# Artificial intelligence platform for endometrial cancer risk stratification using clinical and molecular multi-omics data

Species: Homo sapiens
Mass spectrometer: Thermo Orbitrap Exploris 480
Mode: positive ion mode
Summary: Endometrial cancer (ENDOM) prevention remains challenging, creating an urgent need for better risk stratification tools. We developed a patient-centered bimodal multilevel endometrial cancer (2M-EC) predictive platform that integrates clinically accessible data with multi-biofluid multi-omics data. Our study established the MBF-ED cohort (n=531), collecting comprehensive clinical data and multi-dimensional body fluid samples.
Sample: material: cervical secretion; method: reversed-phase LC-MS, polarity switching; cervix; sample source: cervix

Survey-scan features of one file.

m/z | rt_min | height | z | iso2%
787.159 | 5.01 | 6.5e5 | 3 | -
1101.274 | 5.01 | 5.7e5 | - | -
590.620 | 5.01 | 4.6e5 | - | -
568.859 | 5.01 | 4.4e5 | - | -
613.392 | 5.01 | 3.9e5 | - | -
745.456 | 5.01 | 3.3e5 | - | -
307.212 | 5.01 | 2.8e5 | - | -
722.784 | 5.01 | 2.7e5 | - | -
606.134 | 5.03 | 2.8e6 | - | -
617.141 | 5.03 | 2.8e6 | - | -
605.884 | 5.03 | 2.3e6 | 2 | -
255.157 | 5.03 | 2.1e6 | - | -
616.890 | 5.03 | 2.1e6 | 2 | -
738.484 | 5.03 | 1.3e6 | - | -
617.642 | 5.03 | 8.6e5 | - | -
606.636 | 5.03 | 8.1e5 | - | -
816.508 | 5.03 | 6.9e5 | 3 | -
618.381 | 5.03 | 5.5e5 | - | -
579.865 | 5.03 | 4.7e5 | - | -
654.410 | 5.03 | 3.8e5 | - | -
183.061 | 5.03 | 3.3e5 | - | -
115.075 | 5.03 | 2.4e5 | - | -
638.903 | 5.04 | 2.3e6 | 2 | -
628.147 | 5.04 | 2.2e6 | 2 | -
627.896 | 5.04 | 2.0e6 | 2 | -
81.070 | 5.04 | 1.7e6 | - | -
831.184 | 5.04 | 6.3e5 | 3 | -
378.259 | 5.04 | 4.2e5 | - | -
324.238 | 5.04 | 4.2e5 | - | -
385.231 | 5.04 | 3.4e5 | - | -
723.447 | 5.04 | 2.6e5 | - | -
639.154 | 5.05 | 2.4e6 | - | -
649.910 | 5.05 | 2.1e6 | 2 | -
565.801 | 5.05 | 1.7e6 | 2 | -
140.104 | 5.05 | 9.9e5 | - | -
639.655 | 5.05 | 8.9e5 | - | -
1001.250 | 5.05 | 8.7e5 | - | -
1101.673 | 5.05 | 8.1e5 | - | -
845.859 | 5.05 | 7.7e5 | - | -
860.870 | 5.05 | 7.5e5 | - | -
523.534 | 5.05 | 7.5e5 | - | -
787.270 | 5.05 | 6.1e5 | - | -
645.904 | 5.05 | 5.5e5 | - | -
846.527 | 5.05 | 5.1e5 | - | -
276.181 | 5.05 | 4.8e5 | - | -
1144.806 | 5.05 | 4.7e5 | - | -
657.418 | 5.05 | 4.0e5 | - | -
629.387 | 5.05 | 4.0e5 | - | -
660.083 | 5.05 | 3.8e5 | - | -
79.054 | 5.05 | 3.1e5 | - | -
374.215 | 5.06 | 3.5e6 | 1 | -
661.167 | 5.06 | 3.4e6 | - | -
650.160 | 5.06 | 2.7e6 | - | -
672.174 | 5.06 | 2.7e6 | - | -
285.167 | 5.06 | 2.6e6 | - | -
90.526 | 5.06 | 2.3e6 | - | -
1001.704 | 5.06 | 1.8e6 | - | -
661.417 | 5.06 | 1.5e6 | - | -
847.519 | 5.06 | 1.3e6 | - | -
782.511 | 5.06 | 1.2e6 | - | -
541.546 | 5.06 | 1.1e6 | - | -
660.916 | 5.06 | 1.1e6 | - | -
541.345 | 5.06 | 1.0e6 | - | -
1101.375 | 5.06 | 1.0e6 | 2 | -
400.272 | 5.06 | 9.9e5 | - | -
352.233 | 5.06 | 9.5e5 | - | -
550.350 | 5.06 | 9.2e5 | - | -
650.662 | 5.06 | 9.1e5 | - | -
532.340 | 5.06 | 8.7e5 | - | -
634.897 | 5.06 | 8.3e5 | - | -
523.936 | 5.06 | 7.6e5 | - | -
1001.795 | 5.06 | 5.9e5 | - | -
199.001 | 5.06 | 4.7e5 | - | -
580.115 | 5.06 | 4.4e5 | - | -
520.332 | 5.06 | 4.1e5 | - | -
112.978 | 5.06 | 4.1e5 | - | -
170.048 | 5.07 | 3.8e6 | - | -
336.170 | 5.07 | 3.7e6 | 1 | 35
509.204 | 5.07 | 3.1e6 | 1 | -
682.929 | 5.07 | 1.8e6 | 2 | -
671.923 | 5.07 | 1.7e6 | 2 | -
918.229 | 5.07 | 1.6e6 | - | -
558.956 | 5.07 | 1.6e6 | - | -
353.196 | 5.07 | 1.5e6 | - | -
558.755 | 5.07 | 1.3e6 | - | -
847.673 | 5.07 | 1.1e6 | - | -
172.045 | 5.07 | 1.1e6 | - | -
181.028 | 5.07 | 1.0e6 | - | -
559.356 | 5.07 | 6.4e5 | - | -
904.561 | 5.07 | 6.2e5 | - | -
422.787 | 5.07 | 6.0e5 | - | -
919.903 | 5.07 | 5.9e5 | - | -
936.662 | 5.07 | 5.3e5 | - | -
662.406 | 5.07 | 5.2e5 | - | -
847.903 | 5.07 | 5.1e5 | - | -
145.133 | 5.07 | 4.3e5 | - | -
130.159 | 5.07 | 3.1e5 | - | -
177.102 | 5.08 | 2.7e6 | - | -
694.187 | 5.08 | 2.3e6 | - | -
239.091 | 5.08 | 2.1e6 | - | -
705.192 | 5.08 | 2.0e6 | - | -
716.200 | 5.08 | 1.8e6 | - | -
683.180 | 5.08 | 1.8e6 | 2 | -
693.935 | 5.08 | 1.6e6 | 2 | -
704.941 | 5.08 | 1.5e6 | 2 | -
715.949 | 5.08 | 1.5e6 | 2 | -
576.767 | 5.08 | 1.4e6 | - | -
576.567 | 5.08 | 1.2e6 | - | -
184.156 | 5.08 | 1.2e6 | - | -
178.100 | 5.08 | 1.1e6 | - | -
567.560 | 5.08 | 8.6e5 | - | -
488.184 | 5.08 | 8.5e5 | - | -
99.531 | 5.08 | 8.1e5 | - | -
826.538 | 5.08 | 7.5e5 | - | -
672.675 | 5.08 | 7.2e5 | - | -
847.597 | 5.08 | 6.2e5 | - | -
706.433 | 5.08 | 6.1e5 | - | -
101.095 | 5.08 | 4.9e5 | - | -
336.238 | 5.08 | 4.8e5 | - | -
679.090 | 5.08 | 4.3e5 | - | -
594.377 | 5.09 | 2.6e6 | - | -
918.146 | 5.09 | 1.8e6 | - | -
738.213 | 5.09 | 1.8e6 | - | -
749.218 | 5.09 | 1.8e6 | - | -
1001.432 | 5.09 | 1.6e6 | - | -
576.366 | 5.09 | 1.5e6 | - | -
585.171 | 5.09 | 9.9e5 | - | -
1101.474 | 5.09 | 9.6e5 | - | -
727.707 | 5.09 | 9.3e5 | - | -
1001.340 | 5.09 | 8.6e5 | - | -
918.480 | 5.09 | 7.0e5 | - | -
918.313 | 5.09 | 6.7e5 | - | -
142.159 | 5.09 | 5.2e5 | - | -
319.143 | 5.09 | 5.1e5 | - | -
623.641 | 5.09 | 4.4e5 | - | -
598.376 | 5.09 | 4.4e5 | - | -
611.788 | 5.10 | 2.2e6 | - | -
620.793 | 5.10 | 2.2e6 | - | -
594.177 | 5.10 | 2.1e6 | - | -
603.183 | 5.10 | 2.0e6 | - | -
749.470 | 5.10 | 1.8e6 | - | -
585.372 | 5.10 | 1.7e6 | - | -
737.961 | 5.10 | 1.6e6 | 2 | -
602.782 | 5.10 | 1.6e6 | - | -
612.189 | 5.10 | 1.5e6 | - | -
593.976 | 5.10 | 1.5e6 | - | -
759.974 | 5.10 | 1.5e6 | 2 | -
611.989 | 5.10 | 1.5e6 | - | -
603.384 | 5.10 | 1.4e6 | - | -
771.232 | 5.10 | 1.3e6 | 2 | -
726.955 | 5.10 | 1.3e6 | 2 | -
870.563 | 5.10 | 7.4e5 | - | -
117.110 | 5.10 | 6.1e5 | - | -
617.186 | 5.10 | 6.0e5 | - | -
685.431 | 5.10 | 5.8e5 | - | -
1002.068 | 5.10 | 4.7e5 | - | -
590.373 | 5.10 | 4.6e5 | - | -
612.635 | 5.10 | 4.4e5 | - | -
358.220 | 5.10 | 4.4e5 | - | -
100.510 | 5.10 | 4.2e5 | - | -
737.791 | 5.10 | 3.7e5 | - | -
474.285 | 5.11 | 3.3e6 | 1 | -
629.398 | 5.11 | 2.9e6 | - | -
629.598 | 5.11 | 2.5e6 | - | -
620.593 | 5.11 | 2.5e6 | - | -
620.392 | 5.11 | 2.5e6 | 1 | -
638.003 | 5.11 | 2.1e6 | - | -
466.311 | 5.11 | 2.0e6 | 2 | -
782.488 | 5.11 | 1.5e6 | - | -
760.226 | 5.11 | 1.4e6 | 2 | -
163.133 | 5.11 | 1.2e6 | - | -
620.995 | 5.11 | 1.1e6 | - | -
918.062 | 5.11 | 1.0e6 | 3 | -
307.238 | 5.11 | 8.6e5 | - | -
107.070 | 5.11 | 8.3e5 | - | -
89.060 | 5.11 | 8.1e5 | - | -
1101.774 | 5.11 | 7.6e5 | - | -
766.811 | 5.11 | 6.2e5 | - | -
613.381 | 5.11 | 6.0e5 | - | -
89.116 | 5.11 | 4.4e5 | - | -
604.377 | 5.11 | 3.2e5 | - | -
655.814 | 5.13 | 3.2e6 | - | -
647.209 | 5.13 | 3.0e6 | - | -
656.014 | 5.13 | 2.4e6 | - | -
664.619 | 5.13 | 2.2e6 | - | -
488.324 | 5.13 | 2.1e6 | 2 | -
638.404 | 5.13 | 2.1e6 | - | -
647.008 | 5.13 | 1.8e6 | - | -
655.613 | 5.13 | 1.7e6 | - | -
1001.523 | 5.13 | 1.7e6 | - | -
647.410 | 5.13 | 1.6e6 | - | -
638.605 | 5.13 | 1.5e6 | - | -
1001.614 | 5.13 | 1.4e6 | - | -
638.203 | 5.13 | 1.4e6 | - | -
782.238 | 5.13 | 1.3e6 | - | -
243.088 | 5.13 | 1.1e6 | - | -
656.415 | 5.13 | 1.0e6 | - | -
793.246 | 5.13 | 8.9e5 | - | -
792.994 | 5.13 | 8.0e5 | 2 | -
775.390 | 5.13 | 5.6e5 | - | -
